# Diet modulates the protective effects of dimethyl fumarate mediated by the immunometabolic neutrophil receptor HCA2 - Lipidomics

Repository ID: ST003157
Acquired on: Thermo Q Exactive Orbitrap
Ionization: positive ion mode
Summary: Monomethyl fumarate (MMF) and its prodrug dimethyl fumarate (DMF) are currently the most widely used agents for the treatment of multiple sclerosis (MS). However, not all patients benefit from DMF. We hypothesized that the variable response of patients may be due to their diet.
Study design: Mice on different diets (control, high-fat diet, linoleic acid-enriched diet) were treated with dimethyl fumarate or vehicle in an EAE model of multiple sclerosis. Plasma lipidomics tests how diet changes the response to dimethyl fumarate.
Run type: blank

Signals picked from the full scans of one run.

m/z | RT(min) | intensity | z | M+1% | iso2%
771.858 | 25.78 | 3.5e4 | - | - | -
1048.784 | 26.17 | 3.5e4 | - | - | -
637.557 | 26.37 | 4.4e4 | - | - | -
566.502 | 29.05 | 4.2e4 | - | - | -
466.451 | 29.61 | 5.6e4 | - | - | -
621.561 | 30.33 | 1.2e5 | - | - | -
918.812 | 30.51 | 3.7e4 | 1 | 55 | -
494.483 | 30.53 | 1.0e5 | - | - | -
1057.822 | 31.23 | 4.1e4 | 1 | 48 | -
989.835 | 31.28 | 4.1e4 | - | - | -
705.655 | 31.55 | 5.7e4 | - | - | -
1125.805 | 31.98 | 3.5e4 | - | - | -
581.494 | 32.45 | 4.9e4 | - | - | -
593.530 | 32.90 | 1.5e5 | - | - | -
622.565 | 33.21 | 5.8e4 | - | - | -
577.573 | 33.23 | 1.8e5 | - | - | -
479.464 | 33.23 | 4.5e4 | - | - | -
678.627 | 33.59 | 3.6e4 | - | - | -
1022.822 | 33.80 | 3.7e4 | - | - | -
677.624 | 33.88 | 7.0e4 | - | - | -
634.639 | 34.02 | 6.4e4 | 1 | 26 | -
1057.818 | 34.13 | 3.7e4 | - | - | -
650.662 | 34.15 | 5.2e4 | - | - | -
605.605 | 34.35 | 1.4e5 | - | - | -
481.889 | 34.37 | 3.5e4 | - | - | -
550.545 | 34.42 | 9.6e4 | - | - | -
650.596 | 34.66 | 5.0e4 | - | - | -
649.593 | 34.86 | 9.3e4 | - | - | -
522.514 | 34.90 | 1.0e5 | - | - | -
1057.819 | 34.90 | 3.9e4 | - | - | -
636.647 | 35.01 | 2.3e5 | - | - | -
565.499 | 35.01 | 9.7e4 | - | - | -
450.449 | 35.01 | 7.3e4 | - | - | -
776.802 | 35.01 | 5.5e4 | - | - | -
451.433 | 35.01 | 4.0e4 | - | - | -
547.488 | 35.01 | 3.7e4 | - | - | -
493.498 | 35.03 | 2.0e5 | - | - | -
521.530 | 35.10 | 1.1e5 | - | - | -
468.389 | 35.24 | 4.0e4 | - | - | -
594.533 | 35.34 | 6.7e4 | - | - | -
1125.804 | 35.37 | 3.9e4 | - | - | -
521.511 | 35.43 | 2.5e5 | - | - | -
507.495 | 35.50 | 3.8e4 | - | - | -
479.483 | 35.50 | 3.7e4 | - | - | -
465.449 | 35.52 | 1.6e5 | - | - | -
805.839 | 35.62 | 3.5e4 | - | - | -
773.793 | 35.66 | 3.5e4 | - | - | -
603.553 | 35.68 | 5.9e4 | - | - | -
638.652 | 35.79 | 3.5e4 | - | - | -
748.772 | 35.83 | 7.1e4 | - | - | -
662.671 | 35.83 | 5.1e4 | - | - | -
692.710 | 35.86 | 1.3e5 | - | - | -
478.480 | 35.86 | 9.8e4 | - | - | -
678.693 | 35.91 | 3.9e4 | - | - | -
659.613 | 35.93 | 4.4e4 | - | - | -
687.644 | 36.04 | 3.5e4 | - | - | -
606.608 | 36.08 | 7.6e4 | - | - | -
721.744 | 36.21 | 5.6e4 | - | - | -
493.480 | 36.24 | 2.9e5 | - | - | -
581.587 | 36.24 | 1.7e5 | - | - | -
576.589 | 36.24 | 8.1e4 | - | - | -
436.433 | 36.24 | 4.6e4 | - | - | -
525.525 | 36.26 | 1.8e5 | - | - | -
496.491 | 36.37 | 4.3e4 | - | - | -
582.590 | 36.37 | 4.3e4 | - | - | -
777.808 | 36.37 | 4.2e4 | - | - | -
548.558 | 36.39 | 1.6e5 | - | - | -
534.542 | 36.39 | 3.7e4 | - | - | -
553.556 | 36.41 | 2.0e5 | 1 | 22 | -
575.520 | 36.41 | 6.2e4 | - | - | -
733.687 | 36.41 | 4.4e4 | - | - | -
637.650 | 36.44 | 1.2e5 | - | - | -
664.678 | 36.48 | 1.8e5 | - | - | -
506.511 | 36.50 | 5.8e4 | - | - | -
693.713 | 36.52 | 7.8e4 | - | - | -
622.631 | 36.52 | 7.2e4 | - | - | -
631.582 | 36.52 | 5.1e4 | - | - | -
552.553 | 36.55 | 5.0e5 | - | - | -
549.542 | 36.55 | 2.2e5 | - | - | -
665.681 | 36.55 | 9.6e4 | - | - | -
578.577 | 36.55 | 8.5e4 | - | - | -
549.561 | 36.55 | 6.2e4 | - | - | -
567.572 | 36.55 | 4.3e4 | - | - | -
524.522 | 36.57 | 4.6e5 | - | - | -
580.584 | 36.57 | 3.3e5 | - | - | -
609.619 | 36.57 | 1.3e5 | - | - | -
604.620 | 36.57 | 4.9e4 | - | - | -
720.741 | 36.61 | 1.0e5 | - | - | -
464.464 | 36.63 | 5.6e5 | 1 | 36 | -
492.496 | 36.63 | 5.2e5 | - | - | -
608.616 | 36.63 | 2.8e5 | - | - | -
520.527 | 36.63 | 2.5e5 | - | - | -
749.775 | 36.63 | 4.3e4 | - | - | -
538.537 | 36.68 | 1.5e5 | - | - | -
509.920 | 36.68 | 1.5e5 | - | - | -
587.914 | 36.68 | 9.0e4 | - | - | -
527.857 | 36.68 | 8.2e4 | - | - | -
601.930 | 36.68 | 7.7e4 | - | - | -
988.826 | 36.72 | 9.5e5 | 1 | 16 | 8
920.839 | 36.72 | 9.2e5 | 1 | 15 | -
